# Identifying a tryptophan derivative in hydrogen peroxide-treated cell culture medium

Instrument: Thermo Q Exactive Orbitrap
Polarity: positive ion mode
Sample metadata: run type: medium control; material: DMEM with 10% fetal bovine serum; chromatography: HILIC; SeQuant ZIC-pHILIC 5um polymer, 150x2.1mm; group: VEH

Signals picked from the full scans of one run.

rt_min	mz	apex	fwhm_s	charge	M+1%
9.41	98.078	2.1e5	14	-	-
9.41	198.138	1.5e5	8	-	-
9.41	183.078	1.4e5	16	-	-
9.41	252.145	1.0e5	11	-	-
9.41	286.103	6.9e4	20	-	-
9.41	261.054	5.0e4	21	-	-
9.41	124.041	4.5e4	33	-	-
9.41	132.965	4.0e4	19	-	-
9.41	366.115	3.8e4	11	-	-
9.41	210.147	3.5e4	14	-	-
9.41	354.042	3.5e4	10	-	-
9.41	247.128	3.5e4	11	-	-
9.41	277.065	3.3e4	9	-	-
9.41	315.157	3.3e4	17	-	-
9.41	145.131	3.2e4	14	-	-
9.41	240.107	3.1e4	11	-	-
9.41	158.096	2.8e4	18	-	-
9.41	123.068	2.7e4	10	-	-
9.41	254.124	2.6e4	7	-	-
9.43	146.081	6.5e4	12	-	-
9.43	302.135	4.8e4	10	-	-
9.43	146.165	4.8e4	69	-	-
9.43	263.145	4.4e4	52	-	-
9.43	166.064	4.0e4	39	-	-
9.43	344.133	3.8e4	17	-	-
9.43	250.138	3.2e4	9	-	-
9.43	186.076	2.7e4	12	-	-
9.45	212.151	1.8e5	20	-	-
9.45	209.103	1.1e5	13	-	-
9.45	136.105	7.5e4	13	-	-
9.45	165.093	7.1e4	13	-	-
9.45	285.069	4.4e4	11	-	-
9.45	145.013	3.1e4	24	-	-
9.45	74.109	2.9e4	24	-	-
9.47	182.037	2.6e5	6	-	-
9.47	254.162	1.5e5	12	-	-
9.47	156.076	1.1e5	15	-	-
9.47	260.196	9.3e4	17	-	-
9.47	243.108	7.5e4	17	-	-
9.47	166.109	7.4e4	12	-	-
